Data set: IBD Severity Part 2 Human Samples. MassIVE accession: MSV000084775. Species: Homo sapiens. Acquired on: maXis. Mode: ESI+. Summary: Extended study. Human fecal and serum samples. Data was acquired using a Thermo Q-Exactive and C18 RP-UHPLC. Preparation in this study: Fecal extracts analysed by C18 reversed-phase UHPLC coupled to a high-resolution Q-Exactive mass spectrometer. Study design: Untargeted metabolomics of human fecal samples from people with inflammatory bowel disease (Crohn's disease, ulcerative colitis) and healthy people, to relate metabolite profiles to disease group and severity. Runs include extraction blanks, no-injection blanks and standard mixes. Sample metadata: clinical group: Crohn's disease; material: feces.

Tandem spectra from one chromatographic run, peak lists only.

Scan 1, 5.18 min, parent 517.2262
73.028 : 12
87.043 : 5
89.059 : 25
102.067 : 13
115.073 : 5
124.079 : 14
133.084 : 20
142.937 : 100
144.932 : 8
146.094 : 9
166.086 : 8
177.110 : 7
190.119 : 5
196.088 : 6
207.054 : 5
233.067 : 6
277.096 : 5
397.270 : 12

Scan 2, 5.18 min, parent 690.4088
73.028 : 13
80.054 : 13
87.043 : 16
89.059 : 51
102.066 : 35
117.089 : 13
124.079 : 42
133.085 : 100
144.076 : 38
146.092 : 26
155.097 : 25
166.088 : 26
168.104 : 11
177.110 : 65
188.102 : 15
210.115 : 26
221.135 : 28
232.127 : 14

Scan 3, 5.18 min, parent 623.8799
73.028 : 3
80.054 : 2
89.058 : 10
102.067 : 3
124.079 : 5
133.084 : 9
144.077 : 3
166.088 : 3
177.110 : 5
477.985 : 4
540.001 : 11
558.015 : 2
622.024 : 100

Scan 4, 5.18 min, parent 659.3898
73.027 : 11
87.043 : 16
89.059 : 52
102.066 : 33
117.090 : 10
124.079 : 50
133.084 : 100
144.075 : 20
146.093 : 39
155.098 : 16
166.088 : 25
168.105 : 12
177.110 : 54
188.101 : 20
199.123 : 13
210.115 : 22
221.136 : 22
232.130 : 11

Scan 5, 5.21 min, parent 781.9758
87.044 : 24
89.059 : 42
102.067 : 13
124.079 : 27
133.086 : 100
144.077 : 15
146.092 : 18
155.099 : 18
157.084 : 14
166.090 : 27
168.106 : 14
177.113 : 54
188.103 : 15
199.125 : 10
212.131 : 10
221.137 : 46
254.144 : 15
256.158 : 11

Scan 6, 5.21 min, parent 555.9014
73.028 : 15
87.043 : 9
89.060 : 51
102.068 : 37
124.080 : 50
131.069 : 9
133.085 : 100
137.062 : 14
144.076 : 25
146.093 : 26
166.090 : 21
177.112 : 61
188.103 : 18
210.117 : 15
221.137 : 20
393.208 : 11
525.283 : 9
529.211 : 10

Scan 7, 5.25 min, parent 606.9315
73.028 : 7
80.054 : 15
87.044 : 7
89.059 : 53
102.067 : 37
124.080 : 40
133.085 : 100
144.077 : 20
146.094 : 24
155.098 : 11
166.089 : 25
168.106 : 11
177.111 : 52
188.102 : 14
190.121 : 8
199.125 : 14
210.116 : 14
221.138 : 12

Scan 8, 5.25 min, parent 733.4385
89.060 : 41
102.066 : 20
117.091 : 13
124.080 : 33
133.086 : 100
146.093 : 27
155.099 : 11
166.090 : 20
168.105 : 9
175.097 : 13
177.112 : 53
178.117 : 8
188.104 : 16
190.118 : 12
199.123 : 17
210.116 : 16
221.135 : 23
644.007 : 11

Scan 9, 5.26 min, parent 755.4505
87.044 : 16
89.059 : 61
102.067 : 32
117.091 : 20
124.080 : 43
131.072 : 16
133.086 : 100
146.094 : 41
155.100 : 32
166.089 : 26
168.106 : 15
177.111 : 69
178.117 : 10
188.102 : 19
199.126 : 16
210.116 : 13
221.139 : 25
265.165 : 12

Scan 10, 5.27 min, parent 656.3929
73.028 : 12
80.054 : 16
87.043 : 14
89.059 : 60
102.067 : 44
117.090 : 11
124.081 : 44
133.085 : 100
144.076 : 18
146.093 : 27
155.099 : 14
166.089 : 16
177.112 : 51
188.102 : 20
210.116 : 9
221.138 : 19
232.129 : 13
254.144 : 9

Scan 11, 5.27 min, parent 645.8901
73.028 : 26
80.054 : 14
87.043 : 16
89.059 : 93
102.068 : 41
124.080 : 50
133.086 : 100
144.077 : 37
146.092 : 19
166.089 : 21
168.107 : 13
177.112 : 64
188.102 : 25
210.116 : 11
221.137 : 22
393.213 : 10
613.348 : 12
644.013 : 11

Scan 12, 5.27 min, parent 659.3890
80.054 : 18
87.043 : 14
89.059 : 52
102.067 : 24
124.080 : 50
133.085 : 100
144.076 : 24
146.092 : 38
155.099 : 12
166.090 : 37
168.107 : 10
177.112 : 58
188.103 : 25
199.125 : 9
210.114 : 17
221.138 : 22
254.140 : 13
657.377 : 11

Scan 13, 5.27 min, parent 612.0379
80.054 : 22
87.044 : 11
89.059 : 51
102.067 : 31
124.081 : 44
133.086 : 100
134.088 : 9
144.077 : 24
146.093 : 19
155.098 : 13
166.088 : 24
168.107 : 11
177.111 : 59
188.102 : 20
210.115 : 14
221.136 : 15
232.128 : 10
254.144 : 10

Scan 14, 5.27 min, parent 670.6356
73.029 : 9
87.043 : 11
89.060 : 55
102.066 : 32
117.090 : 10
124.081 : 51
133.086 : 100
144.077 : 15
146.093 : 20
155.098 : 17
166.090 : 29
168.105 : 15
177.112 : 50
188.101 : 23
199.124 : 10
210.116 : 17
221.137 : 21
232.128 : 12

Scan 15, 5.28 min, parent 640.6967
73.028 : 13
80.054 : 20
87.044 : 14
89.059 : 72
102.067 : 48
124.081 : 54
131.069 : 12
133.086 : 100
144.076 : 24
146.093 : 36
155.098 : 23
166.090 : 26
168.107 : 17
177.112 : 69
188.103 : 16
199.125 : 8
210.115 : 17
221.138 : 22

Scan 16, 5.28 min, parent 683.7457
89.059 : 48
102.066 : 13
117.090 : 8
124.080 : 31
131.069 : 9
133.085 : 100
144.076 : 20
146.093 : 28
155.099 : 12
166.089 : 25
175.092 : 8
177.112 : 60
188.102 : 15
199.127 : 11
210.116 : 9
221.138 : 20
232.131 : 8
265.162 : 7

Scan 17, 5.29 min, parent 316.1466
120.076 : 5
121.087 : 8
124.076 : 22
125.079 : 5
166.085 : 9
180.101 : 100
181.105 : 15
204.033 : 8
205.034 : 6
218.044 : 4
222.043 : 25
222.938 : 5
223.049 : 6
224.063 : 4
240.054 : 30
242.069 : 5
258.064 : 11
303.161 : 5

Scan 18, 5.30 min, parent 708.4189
87.044 : 13
89.059 : 56
102.068 : 35
117.091 : 16
124.080 : 42
133.085 : 100
144.077 : 13
146.094 : 30
155.099 : 19
166.089 : 23
168.106 : 23
175.094 : 10
177.112 : 74
188.103 : 19
199.125 : 18
210.115 : 13
221.139 : 16
243.149 : 10

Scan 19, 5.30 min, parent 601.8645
80.054 : 26
87.044 : 10
89.059 : 51
102.067 : 51
124.080 : 41
133.085 : 100
144.076 : 28
146.093 : 28
155.097 : 15
166.089 : 20
168.106 : 20
177.111 : 70
188.103 : 15
190.119 : 8
210.116 : 17
221.137 : 19
232.132 : 8
265.166 : 8

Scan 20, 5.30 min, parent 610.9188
73.027 : 14
80.054 : 21
87.044 : 11
89.059 : 57
102.067 : 30
124.080 : 76
133.085 : 100
144.076 : 27
146.093 : 39
155.097 : 16
166.089 : 24
168.107 : 19
177.112 : 62
188.103 : 19
210.116 : 14
221.139 : 27
313.154 : 19
325.152 : 11

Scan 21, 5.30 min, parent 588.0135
80.054 : 16
89.059 : 58
102.067 : 32
124.081 : 45
131.070 : 9
133.085 : 100
144.077 : 29
146.094 : 33
155.098 : 19
166.089 : 22
177.111 : 61
180.101 : 31
188.103 : 12
210.116 : 15
221.118 : 10
221.135 : 9
303.170 : 87
468.249 : 17

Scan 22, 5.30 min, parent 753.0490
87.044 : 16
89.059 : 48
102.067 : 25
124.080 : 33
131.069 : 12
133.086 : 100
144.075 : 12
146.094 : 32
155.099 : 19
166.090 : 14
168.108 : 12
177.111 : 60
188.100 : 22
190.121 : 10
199.125 : 28
210.114 : 13
221.139 : 28
232.129 : 10

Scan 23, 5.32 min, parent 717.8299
87.044 : 10
89.059 : 43
102.067 : 28
124.080 : 35
131.069 : 16
133.085 : 100
144.077 : 30
146.092 : 31
155.099 : 21
166.088 : 22
168.106 : 15
177.112 : 69
188.101 : 14
199.126 : 12
210.120 : 12
221.137 : 36
232.128 : 16
265.165 : 10

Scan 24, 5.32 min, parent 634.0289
80.054 : 14
87.043 : 10
89.059 : 54
102.067 : 39
124.080 : 47
133.086 : 100
144.077 : 23
146.093 : 28
155.098 : 13
166.090 : 20
168.105 : 14
177.112 : 54
188.101 : 11
210.115 : 17
221.137 : 11
254.142 : 9
631.281 : 27
632.284 : 20

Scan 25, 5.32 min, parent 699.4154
80.054 : 9
87.044 : 10
89.059 : 53
102.068 : 18
117.091 : 8
124.080 : 38
133.085 : 100
144.076 : 14
146.093 : 17
155.098 : 20
166.089 : 20
168.107 : 12
177.111 : 57
188.103 : 19
199.124 : 8
210.115 : 13
221.137 : 12
254.143 : 8

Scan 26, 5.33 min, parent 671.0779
80.053 : 13
87.043 : 20
89.059 : 55
102.067 : 22
124.081 : 39
133.085 : 100
144.076 : 25
146.094 : 38
155.098 : 20
166.089 : 27
168.106 : 17
177.112 : 62
188.103 : 21
190.120 : 13
199.126 : 14
221.139 : 18
232.128 : 14
254.142 : 13

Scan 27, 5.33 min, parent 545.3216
73.027 : 29
80.054 : 18
89.060 : 53
102.068 : 48
117.089 : 12
124.080 : 34
133.085 : 100
146.094 : 22
155.098 : 21
166.091 : 12
168.105 : 13
175.087 : 15
177.112 : 80
178.116 : 14
188.102 : 28
221.137 : 16
232.130 : 14
525.288 : 13

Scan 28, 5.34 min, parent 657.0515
80.054 : 12
87.044 : 13
89.059 : 57
102.067 : 36
124.080 : 44
131.070 : 11
133.086 : 100
144.076 : 23
146.094 : 38
155.100 : 17
166.089 : 19
168.106 : 20
177.112 : 71
188.102 : 15
210.116 : 15
221.138 : 24
232.129 : 11
265.158 : 9

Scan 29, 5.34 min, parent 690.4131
73.029 : 12
80.054 : 19
89.059 : 67
102.067 : 42
117.091 : 12
124.080 : 56
133.086 : 100
144.077 : 19
146.094 : 48
155.099 : 13
166.090 : 29
168.108 : 18
177.112 : 86
188.103 : 25
199.125 : 11
221.137 : 26
232.127 : 10
265.163 : 11

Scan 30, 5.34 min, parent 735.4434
80.054 : 14
87.044 : 14
89.059 : 75
102.067 : 36
115.073 : 9
117.092 : 9
124.080 : 62
133.085 : 100
137.062 : 11
144.074 : 8
146.092 : 23
166.091 : 9
175.088 : 8
177.112 : 40
188.103 : 12
221.139 : 14
254.140 : 10
683.409 : 8
